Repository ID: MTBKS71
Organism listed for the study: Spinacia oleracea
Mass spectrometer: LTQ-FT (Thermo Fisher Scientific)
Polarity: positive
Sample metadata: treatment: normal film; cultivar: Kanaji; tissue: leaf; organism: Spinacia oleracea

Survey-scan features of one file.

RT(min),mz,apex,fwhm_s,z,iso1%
24.95,261.557,4.0e4,10,2,19
25.06,679.299,2.0e5,8,1,36
25.20,649.235,3.9e4,7,1,30
25.43,679.298,1.5e6,9,1,33
25.43,339.648,5.5e4,8,2,28
25.43,755.335,3.7e4,8,1,39
25.48,235.181,1.1e5,11,1,18
25.62,507.114,1.8e5,8,1,25
25.67,771.403,3.2e4,8,1,35
25.78,537.124,3.9e6,9,1,20
25.78,1073.242,9.5e5,9,1,47
25.78,268.562,1.5e5,9,-,-
25.78,235.181,1.3e5,19,1,16
25.78,179.044,8.6e4,7,3,16
25.78,1145.403,5.0e4,12,1,58
25.78,268.565,4.6e4,9,-,-
25.78,536.619,3.9e4,9,-,-
25.93,572.265,5.3e4,9,1,25
25.96,677.283,2.4e5,9,1,38
26.08,809.397,3.8e4,21,-,-
26.38,1397.626,1.6e5,8,1,71
26.51,1265.583,1.4e5,8,1,67
26.51,1282.611,3.0e4,8,1,41
26.75,540.948,3.5e4,93,-,-
26.88,1265.583,3.6e5,8,1,70
26.88,1282.611,7.1e4,10,1,40
26.88,653.136,4.8e4,10,1,33
26.88,1266.085,4.0e4,8,1,41
27.05,1133.542,1.9e5,10,1,57
27.05,1150.568,4.4e4,10,1,44
27.05,825.429,3.1e4,10,1,48
27.14,235.181,1.1e5,9,-,-
27.21,1367.616,1.8e5,9,1,76
27.21,235.181,1.2e5,92,-,-
27.21,1089.514,3.6e4,9,1,53
27.30,932.497,6.5e4,13,-,-
27.30,1087.744,3.9e4,15,-,-
27.33,932.640,6.4e4,15,-,-
27.33,932.354,4.9e4,15,1,20
27.33,932.926,3.1e4,18,-,-
27.36,1235.574,1.9e5,9,1,63
27.36,1103.530,7.2e4,8,1,50
27.36,679.370,6.5e4,9,1,40
27.36,932.783,6.0e4,15,-,-
27.36,825.429,4.4e4,8,1,49
27.36,1252.601,4.1e4,9,1,34
27.36,957.473,3.8e4,9,1,45
27.36,1088.079,3.1e4,15,-,-
27.49,1041.182,5.1e5,10,1,47
27.51,521.093,2.8e6,12,1,19
27.51,260.546,1.0e5,10,-,-
27.51,173.700,5.6e4,10,3,19
27.51,1041.130,3.2e4,10,1,54
27.51,260.550,2.9e4,12,2,16
27.51,691.034,2.9e4,10,-,-
27.76,235.181,1.0e5,16,1,20
27.80,1235.574,2.8e5,10,1,70
27.83,1252.600,4.8e4,10,1,54
27.93,235.181,1.2e5,21,1,16
28.02,1103.530,1.4e5,8,1,53
28.02,679.370,5.0e4,9,1,43
28.02,1120.558,3.1e4,9,1,57
28.02,825.429,2.9e4,9,1,57
28.11,235.181,1.1e5,15,-,-
28.26,540.613,4.6e4,56,1,10
28.32,505.098,4.2e5,8,1,21
28.32,1009.191,2.9e4,6,1,51
28.34,1039.203,6.5e4,8,1,58
28.43,535.108,2.4e6,10,1,22
28.43,1069.211,5.3e5,10,1,53
28.43,267.554,9.1e4,9,-,-
28.43,178.372,4.7e4,7,3,19
28.46,1143.387,3.6e4,14,1,47
28.49,235.181,1.1e5,17,-,-
28.65,823.377,2.9e4,22,1,53
28.92,600.296,1.9e5,7,1,28
28.92,235.181,1.3e5,29,1,15
28.92,969.351,1.0e5,18,1,10
28.92,807.626,8.7e4,15,1,74
28.92,969.552,8.4e4,18,1,9
28.92,969.151,7.6e4,16,1,35
28.92,969.952,3.8e4,18,-,-
28.92,968.951,2.9e4,20,-,-
28.95,807.960,2.7e5,18,3,75
28.95,807.793,2.7e5,15,3,103
28.95,1409.628,6.0e4,9,1,79
28.98,969.752,7.0e4,20,-,-
29.04,1307.596,3.4e4,7,1,67
29.07,844.310,1.4e5,19,3,91
29.07,1013.172,4.8e4,19,-,-
29.10,844.142,8.8e4,19,3,132
29.10,1012.771,4.2e4,13,1,29
29.13,843.976,4.0e4,19,-,-
29.16,1012.972,5.2e4,19,-,-
29.16,1013.373,3.4e4,19,-,-
29.32,235.181,1.0e5,9,-,-
29.44,607.131,4.1e4,9,1,32
29.57,810.416,2.4e5,975,1,37
29.57,235.181,1.2e5,24,-,-
30.06,699.157,6.5e4,9,1,38
30.06,1045.167,3.7e4,15,-,-
30.30,810.918,2.0e5,998,-,-
30.30,235.181,1.2e5,35,1,14
30.70,235.181,1.0e5,6,-,-
30.95,235.181,9.5e4,8,-,-
31.04,713.173,8.5e4,10,1,37
31.20,235.181,1.2e5,46,-,-
31.20,811.920,3.2e4,925,1,13
31.24,992.557,4.0e4,15,-,-
31.27,992.957,1.8e5,17,1,12
31.27,993.157,1.6e5,17,1,4
31.27,993.358,1.5e5,15,-,-
31.27,992.757,1.3e5,17,1,36
31.27,993.559,7.8e4,17,-,-
31.27,645.293,6.7e4,8,1,33
32.26,235.181,9.7e4,8,-,-
32.32,522.356,3.5e4,73,-,-
32.40,1004.326,1.2e5,25,1,9
32.43,1004.827,5.4e4,31,-,-
32.46,1004.075,9.5e4,31,2,93
32.46,1003.825,4.0e4,38,-,-
32.64,697.141,1.1e5,10,1,35
33.00,649.344,8.0e4,8,1,27
33.00,666.371,3.8e4,10,1,35
33.43,235.181,1.1e5,8,1,8
33.63,649.344,6.0e4,10,1,33
33.73,711.157,9.3e4,12,1,37
34.09,361.092,3.4e4,10,1,17
34.12,681.146,6.7e4,12,1,35
34.94,235.181,1.2e5,130,1,15
35.07,485.288,3.8e4,52,1,25
35.10,540.613,6.0e4,506,1,10
35.50,825.392,4.3e4,64,-,-
35.80,235.181,1.2e5,29,1,8
36.04,1092.320,1.4e5,13,1,21
36.04,1092.069,1.2e5,13,2,107
36.04,1092.822,7.6e4,13,-,-
36.04,1091.819,4.4e4,13,-,-
36.04,1455.424,4.1e4,13,3,227
36.25,677.375,1.2e6,10,1,33
36.25,694.402,2.9e5,12,1,38
36.25,659.366,1.9e5,10,1,36
36.25,235.181,1.3e5,10,-,-
36.25,1353.748,1.0e5,8,1,65
36.25,515.322,6.9e4,10,1,33
36.25,497.312,6.4e4,10,1,37
36.25,1370.775,5.5e4,10,1,68
36.25,338.687,4.0e4,10,2,25
36.25,1285.653,3.6e4,10,1,74
36.25,353.269,3.5e4,10,1,25
36.32,235.181,1.2e5,21,-,-
36.43,1232.361,9.5e4,13,3,221
36.46,235.181,1.1e5,11,-,-
36.57,809.397,9.5e4,33,-,-
36.83,487.291,6.2e4,11,1,24
36.83,469.280,5.3e4,11,1,34
36.83,504.318,3.7e4,9,1,22
36.86,253.086,1.8e6,7,1,14
36.89,505.166,1.9e5,9,1,35
36.92,929.456,6.5e4,9,1,50
36.92,126.543,4.8e4,9,-,-
36.94,677.375,1.6e6,11,1,34
36.94,694.402,3.5e5,13,1,32
36.94,1353.747,2.3e5,9,1,79
36.94,515.322,2.0e5,11,1,30
36.94,659.366,9.5e4,13,1,36
36.94,353.269,5.7e4,13,1,20
36.94,1370.774,5.7e4,11,1,93
36.94,338.687,5.1e4,11,2,26
36.94,691.031,3.6e4,14,-,-
36.94,552.827,3.0e4,12,-,-
36.94,736.413,2.8e4,9,-,-
36.97,1285.651,4.0e4,13,1,77
36.97,614.250,3.4e4,14,-,-
37.10,823.377,6.7e4,67,1,51
37.30,235.181,1.1e5,10,-,-
37.33,599.411,3.6e4,14,1,39
37.36,235.181,1.2e5,42,1,16
37.36,476.278,1.1e5,12,1,23
37.39,487.291,7.1e4,10,1,21
37.39,621.272,4.7e4,292,-,-
37.39,504.318,3.5e4,12,1,22
37.52,235.181,1.0e5,10,-,-
37.97,476.277,6.8e5,10,1,20
37.97,951.550,3.3e4,9,1,69
38.03,235.181,1.2e5,42,-,-
38.39,679.391,6.0e4,12,1,35
38.62,235.181,9.7e4,12,1,20
38.98,518.325,1.6e5,11,1,27
39.14,679.391,8.7e4,10,1,32
39.14,696.418,3.7e4,12,1,35
39.18,235.181,1.1e5,14,-,-
39.67,235.181,1.0e5,8,-,-
39.69,1102.823,4.5e4,15,1,30
39.69,1469.763,3.3e4,13,1,75
39.72,518.325,6.3e5,11,1,25
39.72,1102.573,3.9e4,13,2,122
39.74,478.294,2.2e5,11,1,22
39.74,1470.431,3.6e4,11,1,26
39.77,1470.096,3.7e4,15,1,48
39.85,599.411,8.9e4,10,1,41
39.88,235.181,1.2e5,19,-,-
39.98,655.391,1.5e5,12,1,32
39.98,672.418,5.9e4,12,1,34
40.21,540.613,6.6e4,252,1,11
40.31,540.948,5.3e4,252,-,-
40.46,478.293,8.5e5,12,1,20
40.46,955.582,5.7e4,10,1,61
40.64,235.181,1.2e5,16,1,18
40.67,497.312,1.5e5,11,1,27
40.67,515.322,1.4e5,11,1,29
40.67,532.349,1.1e5,11,1,27
40.67,353.269,3.4e4,11,1,18
40.89,655.391,1.5e5,12,1,29
40.89,672.418,6.9e4,12,1,30
41.13,235.181,1.2e5,30,-,-
41.23,1123.600,7.7e4,17,1,63
41.27,515.322,1.6e6,13,1,23
41.27,1029.638,7.4e5,10,1,53
41.27,532.349,3.4e5,17,1,28
41.27,353.269,2.4e5,13,1,20
41.27,1046.667,2.0e5,13,1,60
41.27,497.312,1.4e5,13,1,30
41.27,1011.629,8.1e4,13,1,62
41.27,677.376,7.8e4,10,1,34
41.27,574.360,5.3e4,13,1,29
41.27,257.661,4.9e4,13,2,16
41.27,1051.623,3.6e4,15,1,67
41.27,514.817,3.2e4,8,1,12
41.64,583.415,4.6e5,11,1,40
41.73,454.294,9.6e4,13,1,20
41.86,698.434,5.4e4,14,1,39
41.89,681.407,9.9e4,14,1,33
42.03,235.181,1.2e5,15,-,-
42.06,540.613,6.8e4,203,1,12
42.09,520.341,1.5e5,15,1,27
42.18,714.553,2.5e5,100,-,-
42.28,715.557,1.0e5,100,-,-
42.67,1167.841,3.1e4,17,1,66
42.67,151.433,3.0e4,13,3,16
42.70,454.293,1.5e6,13,1,18
42.70,907.581,1.6e5,11,1,45
42.70,227.146,5.1e4,11,-,-
42.92,235.181,1.1e5,17,-,-
43.08,520.340,5.3e5,16,1,23
43.36,540.948,5.4e4,207,-,-
43.82,480.309,1.6e5,17,1,22
44.55,235.181,1.2e5,38,1,16
44.78,338.342,6.0e4,34,-,-
44.88,954.618,1.5e5,90,1,55
44.94,776.541,1.7e5,69,1,25
44.94,938.595,1.1e5,69,-,-
44.97,338.342,7.0e4,38,1,26
45.00,613.484,6.3e5,59,1,38
45.00,621.272,3.9e4,42,1,38
45.04,1119.732,5.1e4,110,1,41
45.07,775.537,3.5e5,67,-,-
45.13,937.591,2.0e5,67,-,-
45.13,1118.728,7.2e4,98,-,-
45.16,1101.700,9.6e4,1369,-,-
45.16,615.491,5.0e4,57,-,-
45.19,939.598,3.5e4,63,-,-
45.26,235.181,1.2e5,84,-,-
45.54,1132.744,3.1e4,116,-,-
46.08,601.427,1.6e5,33,1,39
46.19,235.181,1.1e5,10,-,-
46.35,235.181,1.0e5,10,1,17
46.39,738.509,6.1e4,80,-,-
46.55,739.512,2.9e4,82,-,-
46.65,235.181,1.1e5,8,-,-
47.05,235.181,1.3e5,10,-,-
47.49,235.181,1.1e5,17,-,-
47.59,764.533,2.9e5,70,1,43
47.62,587.460,5.2e4,43,-,-
47.65,778.549,4.0e4,50,-,-
47.68,1494.010,1.1e5,37,1,90
47.68,601.427,6.0e4,31,-,-
47.71,585.452,7.4e5,43,1,36
47.71,747.506,4.4e5,46,1,45
47.71,1355.785,6.2e4,60,1,79
47.71,831.576,3.7e4,45,1,50
47.80,1102.703,6.4e4,1534,-,-
47.80,626.480,4.4e4,43,1,41
48.02,235.181,1.2e5,15,1,15
48.66,496.341,1.0e5,55,1,24
49.66,615.406,3.8e4,31,1,38
49.97,794.580,5.1e4,42,1,55
50.39,376.039,2.1e5,1868,1,16
50.39,1139.657,7.5e4,346,1,67
50.39,380.033,6.3e4,1651,1,15
50.39,308.001,3.3e4,13,1,13
50.42,609.282,2.8e5,158,1,33
50.42,235.181,1.6e5,110,1,14
50.78,202.434,4.2e4,9,-,-
50.92,607.292,3.7e6,26,1,32
50.92,1213.583,1.8e5,21,1,77
50.92,202.434,1.0e5,9,3,27
50.92,303.650,4.6e4,25,2,27
50.95,303.646,1.1e5,26,2,24
50.95,235.181,1.1e5,11,-,-
50.95,607.277,8.7e4,31,1,54
50.95,619.438,3.6e4,9,1,38
50.98,841.468,3.7e4,30,1,48
51.10,202.434,4.5e4,12,-,-
51.30,235.181,1.4e5,8,-,-
51.41,235.181,1.3e5,8,-,-
51.47,308.001,2.9e4,14,-,-
51.61,309.998,3.1e4,31,1,14
51.70,810.918,1.3e5,349,-,-
51.79,811.420,5.8e4,349,-,-
51.82,308.001,3.2e4,22,1,16
51.92,235.181,1.7e5,34,-,-
52.02,309.998,3.3e4,19,-,-
52.05,308.001,3.2e4,26,-,-
52.30,235.181,1.6e5,37,-,-
52.49,607.257,5.0e4,12,1,36
52.49,309.998,2.9e4,25,1,14
52.61,1123.681,3.3e5,254,1,65
52.61,792.565,5.3e4,18,1,47
52.73,607.293,3.0e5,17,1,33
53.06,766.549,4.8e4,21,1,46
53.18,617.421,1.9e5,15,1,42
53.21,599.411,5.3e5,16,1,40
53.21,615.406,3.5e4,16,1,49
53.39,235.181,1.5e5,11,-,-
53.46,601.427,6.5e4,15,1,45
53.52,583.416,3.2e4,19,1,46
53.90,792.564,1.3e5,34,1,46
54.00,1383.815,4.0e4,36,-,-
54.04,613.484,1.5e5,26,1,40
54.07,859.607,3.9e4,24,1,48
54.07,806.580,3.2e4,34,1,50
54.10,775.538,5.5e4,28,1,46
54.17,1384.819,3.4e4,34,1,47
54.37,1132.743,4.4e4,63,-,-
54.48,1133.747,3.1e4,65,-,-
54.55,926.587,8.8e4,33,1,54
54.55,585.453,5.0e4,25,1,38
54.83,235.181,1.6e5,82,1,14
55.05,818.415,6.9e4,11,2,67
55.08,609.282,1.4e6,14,1,31
55.08,540.614,4.0e5,7,3,92
55.08,235.181,1.4e5,7,-,-
55.08,350.118,6.6e4,9,1,15
55.08,203.098,3.1e4,9,3,28
55.11,308.001,2.8e5,11,1,11
55.11,1101.702,2.1e5,14,1,66
55.11,311.995,8.7e4,11,-,-
55.11,609.266,5.5e4,14,1,34
55.11,1360.766,3.4e4,12,2,158
55.11,304.640,3.2e4,14,2,34
55.11,309.004,3.1e4,12,-,-
55.13,810.416,1.6e6,14,2,86
55.13,405.207,6.0e4,14,-,-
55.13,405.458,4.8e4,14,-,-
55.13,625.278,4.3e4,14,1,40
55.13,270.145,3.1e4,11,3,27
